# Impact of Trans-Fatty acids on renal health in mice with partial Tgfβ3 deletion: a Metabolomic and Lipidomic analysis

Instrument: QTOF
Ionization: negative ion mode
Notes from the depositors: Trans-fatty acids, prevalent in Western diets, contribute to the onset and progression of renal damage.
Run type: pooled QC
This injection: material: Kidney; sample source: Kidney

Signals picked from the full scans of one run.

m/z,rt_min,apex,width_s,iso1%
102.949,0.63,9.9e4,5,4
146.939,0.63,9.3e4,5,4
190.929,0.63,5.8e4,5,6
336.860,0.63,3.0e4,4,-
58.959,0.63,2.7e4,5,-
307.856,0.63,2.3e4,4,13
158.979,0.63,1.8e4,5,19
217.861,0.63,1.7e4,4,-
173.871,0.63,1.6e4,4,-
352.854,0.63,1.3e4,4,-
100.933,0.63,1.2e4,6,-
304.910,0.63,1.1e4,4,21
408.789,0.63,1.1e4,4,-
129.881,0.63,1.0e4,4,-
114.989,0.63,1.0e4,5,-
453.787,0.63,9.4e3,4,-
218.869,0.63,9.0e3,4,-
100.953,0.63,7.5e3,5,-
263.866,0.63,7.3e3,4,-
262.859,0.63,6.8e3,4,-
174.878,0.63,6.7e3,4,-
335.862,0.63,6.4e3,4,-
144.944,0.63,5.8e3,5,-
320.887,0.63,5.8e3,5,-
130.889,0.63,4.5e3,4,-
132.959,0.63,4.4e3,6,-
88.970,0.63,4.2e3,5,-
160.989,0.63,4.1e3,6,-
383.983,0.65,6.8e4,5,-
458.002,0.65,1.9e4,6,36
338.985,0.65,1.4e4,6,36
532.020,0.65,1.1e4,5,38
294.995,0.65,1.0e4,6,-
385.981,0.65,8.6e3,6,-
606.040,0.65,4.8e3,6,-
381.988,0.65,4.3e3,5,-
189.932,0.65,4.0e3,5,-
221.947,0.65,3.8e3,6,-
326.904,0.66,9.2e3,6,-
102.934,0.66,9.2e3,6,-
149.004,0.66,8.4e3,4,-
258.916,0.66,6.4e3,4,-
112.986,0.68,1.2e5,4,-
264.934,0.68,1.6e4,3,-
134.047,0.70,1.4e5,3,-
168.028,0.70,5.9e4,3,5
184.001,0.70,1.4e4,3,-
154.062,0.70,6.1e3,4,-
88.040,0.70,4.8e3,8,-
154.012,0.70,4.4e3,4,-
100.040,0.70,4.2e3,4,-
146.045,0.71,5.2e4,6,7
181.071,0.71,2.1e4,4,-
302.065,0.71,1.9e4,4,-
396.126,0.71,1.4e4,4,-
225.986,0.71,6.8e3,3,-
68.996,0.71,6.0e3,6,-
145.061,0.71,5.7e3,4,-
304.063,0.71,5.4e3,4,-
315.023,0.71,5.1e3,4,-
93.045,0.71,5.0e3,4,-
309.014,0.71,3.8e3,5,-
124.007,0.73,7.3e5,6,3
267.073,0.73,1.4e5,6,12
135.030,0.73,4.6e4,7,6
193.034,0.73,3.9e4,6,6
102.055,0.73,3.5e4,6,5
243.062,0.73,3.1e4,7,-
214.048,0.73,2.6e4,8,-
181.965,0.73,2.5e4,5,-
233.860,0.73,2.0e4,5,-
92.927,0.73,1.9e4,5,-
955.972,0.73,1.9e4,10,-
286.977,0.73,1.7e4,5,10
132.029,0.73,1.6e4,6,-
235.856,0.73,1.5e4,4,10
94.924,0.73,1.2e4,5,-
183.962,0.73,1.1e4,5,-
113.023,0.73,9.7e3,5,-
282.083,0.73,9.0e3,6,-
392.951,0.73,8.8e3,6,-
293.042,0.73,8.5e3,5,-
325.032,0.73,7.9e3,5,-
139.983,0.73,7.4e3,5,-
111.019,0.73,7.1e3,7,-
179.055,0.73,7.0e3,8,-
110.024,0.73,6.8e3,6,-
330.996,0.73,6.8e3,5,-
957.969,0.73,6.3e3,10,22
250.993,0.73,5.5e3,4,-
356.098,0.73,5.3e3,9,-
377.084,0.73,5.1e3,4,-
269.837,0.73,5.0e3,5,-
414.070,0.73,4.7e3,5,-
426.932,0.73,3.9e3,6,-
428.927,0.73,3.8e3,6,-
391.949,0.73,3.8e3,6,-
160.841,0.75,6.4e5,5,-
162.838,0.75,5.8e5,5,-
197.807,0.75,4.0e5,4,-
195.810,0.75,3.0e5,5,-
199.804,0.75,1.8e5,5,-
164.835,0.75,1.8e5,5,-
125.872,0.75,1.6e5,5,-
127.869,0.75,9.9e4,5,-
185.021,0.75,7.4e4,8,5
360.071,0.75,4.5e4,8,14
271.003,0.75,4.2e4,5,10
381.109,0.75,4.0e4,6,-
201.800,0.75,3.7e4,4,-
151.025,0.75,3.2e4,7,9
158.845,0.75,3.1e4,5,-
337.043,0.75,2.7e4,7,12
195.050,0.75,2.1e4,7,-
166.832,0.75,1.8e4,5,-
193.814,0.75,1.5e4,5,-
161.841,0.75,1.4e4,5,-
292.071,0.75,1.3e4,7,-
152.995,0.75,1.3e4,10,-
163.838,0.75,1.2e4,5,-
273.909,0.75,1.2e4,5,-
219.844,0.75,1.2e4,6,-
108.019,0.75,1.1e4,8,-
200.880,0.75,9.2e3,6,-
382.105,0.75,8.8e3,7,-
340.032,0.75,8.3e3,6,-
309.886,0.75,8.1e3,5,-
198.806,0.75,7.9e3,5,-
159.841,0.75,7.5e3,6,-
167.020,0.75,7.3e3,5,-
221.842,0.75,6.8e3,6,-
332.017,0.75,6.7e3,5,-
196.810,0.75,6.4e3,4,-
133.014,0.75,5.5e3,8,-
420.032,0.75,5.4e3,6,19
294.068,0.75,5.4e3,7,-
140.011,0.75,5.3e3,9,-
245.043,0.75,5.1e3,8,-
311.882,0.75,5.1e3,5,-
126.879,0.75,4.8e3,10,-
275.907,0.75,4.3e3,6,29
383.107,0.75,4.3e3,5,-
271.834,0.75,4.3e3,5,-
166.864,0.75,4.3e3,5,-
115.002,0.75,4.2e3,8,-
92.025,0.75,3.9e3,12,-
242.080,0.76,1.6e5,11,9
273.037,0.76,1.0e5,11,9
128.034,0.76,4.1e4,8,7
110.985,0.76,3.3e4,12,-
129.866,0.76,1.7e4,5,-
218.102,0.76,1.6e4,6,13
168.042,0.76,1.3e4,11,-
288.876,0.76,1.0e4,5,-
78.959,0.76,1.0e4,15,-
123.877,0.76,9.6e3,6,-
290.872,0.76,8.9e3,5,14
185.874,0.76,6.9e3,5,-
277.073,0.76,6.5e3,6,-
141.867,0.76,5.7e3,6,-
187.041,0.78,9.5e4,5,6
115.020,0.78,3.4e4,5,-
186.044,0.78,2.3e4,5,-
346.126,0.78,1.3e4,6,15
303.920,0.78,1.1e4,6,-
157.844,0.78,1.0e4,6,-
114.023,0.78,9.3e3,6,-
217.051,0.78,8.3e3,6,-
305.918,0.78,6.4e3,6,-
267.944,0.78,6.3e3,6,-
367.926,0.78,5.2e3,6,-
442.125,0.78,4.7e3,7,-
148.908,0.78,4.3e3,7,-
171.006,0.78,4.3e3,17,-
241.011,0.78,4.2e3,10,-
189.056,0.78,3.8e3,5,-
369.923,0.78,3.7e3,6,-
203.034,0.80,4.3e3,5,-
956.974,0.80,3.9e3,11,-
89.024,0.81,3.2e4,7,6
277.122,0.81,8.4e3,6,-
178.920,0.81,7.4e3,7,-
660.168,0.81,5.2e3,6,45
122.876,0.81,3.9e3,6,-
134.865,0.83,8.8e3,13,-
132.867,0.83,7.5e3,13,-
121.029,0.83,7.3e3,11,-
213.015,0.83,6.8e3,5,-
197.991,0.83,6.5e3,5,-
412.167,0.83,4.8e3,4,-
181.000,0.83,4.7e3,4,-
144.959,0.83,4.2e3,6,-
302.101,0.85,3.5e4,14,12
376.191,0.85,6.8e3,5,20
211.001,0.85,4.0e3,17,-
514.284,0.86,2.0e4,9,31
93.035,0.86,4.6e3,12,-
213.055,0.88,1.1e4,11,-
300.049,0.88,6.1e3,16,-
317.082,0.88,4.2e3,14,-
